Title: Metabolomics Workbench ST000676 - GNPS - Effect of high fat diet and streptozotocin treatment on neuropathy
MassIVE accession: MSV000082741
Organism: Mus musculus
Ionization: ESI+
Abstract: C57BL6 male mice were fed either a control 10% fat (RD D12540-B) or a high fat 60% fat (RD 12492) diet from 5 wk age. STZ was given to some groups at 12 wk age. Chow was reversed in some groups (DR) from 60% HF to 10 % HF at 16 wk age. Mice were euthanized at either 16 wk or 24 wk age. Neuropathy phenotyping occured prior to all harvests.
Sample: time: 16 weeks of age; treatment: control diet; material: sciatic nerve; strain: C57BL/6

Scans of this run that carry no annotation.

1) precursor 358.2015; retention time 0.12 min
88.1130 3
98.9758 3
149.0219 3
152.0631 3
205.0832 2
229.0383 5
256.9636 61
274.9758 3
297.9884 4
298.9441 2
313.1396 6
341.0936 100
341.2293 3
341.2707 2
358.2029 34

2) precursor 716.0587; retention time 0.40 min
112.8937 23
114.8928 21
136.9386 57
138.9373 17
218.9429 43
234.9160 77
236.9123 21
270.8262 21
292.8754 100
294.8712 69
300.9466 29
308.8499 30
316.9206 76
318.9186 35
332.8944 49
334.8936 24
474.8521 16
496.8988 46
512.8759 16
556.8621 16
566.7580 17
580.9028 21
617.8121 15
655.8047 22
656.8113 17
662.7407 17
662.8115 15
685.8333 18

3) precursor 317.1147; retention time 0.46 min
136.9401 100
218.9433 51
234.9175 23
317.1144 53

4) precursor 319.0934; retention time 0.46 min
94.9295 4
122.9253 1
136.9408 16
138.9379 21
160.9005 1
176.8765 1
218.9438 6
220.8988 2
220.9410 11
221.0386 1
234.9166 2
236.9148 7
237.0971 1
274.9110 5
301.2186 1
319.0977 100

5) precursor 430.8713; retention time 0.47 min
136.9402 70
176.8718 3
234.1792 2
234.9157 100
327.0280 4
332.8942 92
333.0450 2
333.1122 5
370.8715 3
413.1817 2
430.8743 31

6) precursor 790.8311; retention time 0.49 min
267.1249 2
341.3118 2
387.1800 11
387.1985 4
388.1848 5
404.2052 14
453.1635 4
605.5487 100
686.9695 3
730.8340 4

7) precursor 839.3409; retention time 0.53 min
425.1346 47
453.1655 100
839.3362 14

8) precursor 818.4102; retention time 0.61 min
119.0853 10
135.0797 2
281.1381 5
387.1807 27
404.2067 16
415.2112 100
432.2378 56
818.4079 34

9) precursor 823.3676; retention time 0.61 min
409.1610 23
437.1920 100
823.3647 37

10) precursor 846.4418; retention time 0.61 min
119.0854 13
135.0801 5
281.1379 13
295.1171 4
397.2005 4
413.8922 2
415.2102 100
432.2366 54
846.4389 21

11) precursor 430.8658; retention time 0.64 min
83.0451 3
105.0737 3
119.0867 16
120.0839 3
133.0639 100
135.0774 6
261.1140 3
279.1097 7
279.1264 13
281.1342 3
297.1315 79
327.0146 3
396.1901 10
413.2049 8
414.1936 10
415.2051 8
415.2295 3

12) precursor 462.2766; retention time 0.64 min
119.0854 18
120.0883 11
121.0921 3
135.0793 5
136.0842 4
137.0862 2
281.1335 1
282.1423 3
283.1453 3
399.2099 2
415.2151 1
416.2145 7
417.2145 51
445.2118 4
462.2753 100

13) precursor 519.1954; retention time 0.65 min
437.1931 100
459.1714 4
519.1957 18

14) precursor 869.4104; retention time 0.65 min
453.1663 55
454.1705 74
455.1676 100

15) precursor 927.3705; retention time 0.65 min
453.1620 11
454.1663 2
455.1691 3
513.1219 5
513.1787 100
867.3619 14
927.3754 67

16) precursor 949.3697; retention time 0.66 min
437.1961 3
453.1651 100
475.1489 4
535.1642 62
867.3564 5
867.3862 3
889.3475 26
949.3711 66

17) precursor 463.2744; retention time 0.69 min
119.0847 8
120.0894 7
121.0940 3
129.0592 1
135.0812 3
136.0831 2
137.0838 1
282.1417 1
283.1464 2
284.1566 1
342.0060 1
417.2113 5
418.2226 27
445.2497 1
446.1351 1
446.1898 1
446.2089 1
463.2749 100

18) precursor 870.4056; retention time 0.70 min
453.1677 20
454.1714 41
455.1689 100
456.1713 77

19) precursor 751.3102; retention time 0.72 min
337.1047 14
437.1931 100
453.1631 3
751.3113 22

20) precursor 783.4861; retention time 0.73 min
366.2555 2
367.2598 2
368.2775 30
369.1040 1
369.1187 2
369.1673 1
369.1896 2
369.2131 4
369.2831 33
415.2107 3
437.1925 9
439.2104 1
453.1610 20
723.3577 6
723.3887 2
723.4327 1
783.4852 100

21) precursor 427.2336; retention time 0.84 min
59.0632 22
119.0837 1
283.1783 1
284.1758 1
410.2868 1
410.3203 2
427.2322 100

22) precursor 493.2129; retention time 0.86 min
165.0294 3
175.0159 4
231.0813 2
275.0688 3
321.0283 3
331.1299 25
377.0930 12
387.1940 15
395.1014 32
433.1539 18
448.2033 3
451.1638 85
493.2127 100

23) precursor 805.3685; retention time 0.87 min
391.1789 12
437.1932 100
805.3657 49

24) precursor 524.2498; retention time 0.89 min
331.1306 9
377.0908 4
387.1922 7
395.1023 15
433.1546 7
451.1646 100
507.2266 8
524.2549 21

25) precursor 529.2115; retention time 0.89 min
409.1752 16
473.1443 100
529.2089 47

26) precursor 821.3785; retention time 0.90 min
407.1826 80
437.1938 100
453.1672 15
821.3821 65

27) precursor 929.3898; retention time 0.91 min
437.1934 11
453.1572 2
473.1430 4
514.2122 2
515.1929 100
515.3100 3
869.3322 2
929.3986 55

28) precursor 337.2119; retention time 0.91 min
59.0630 81
119.0901 2
133.0626 8
157.1033 2
187.1234 8
201.0533 2
216.9351 2
216.9513 4
277.2152 3
279.0981 8
319.2175 2
319.2501 8
319.2679 2
320.0717 2
337.2135 100

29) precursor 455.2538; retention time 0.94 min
59.0628 23
283.2841 1
335.1818 1
455.2534 100

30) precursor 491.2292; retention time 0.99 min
59.0625 13
144.9233 1
386.8668 1
409.1957 2
429.1475 1
456.2468 3
491.2289 100
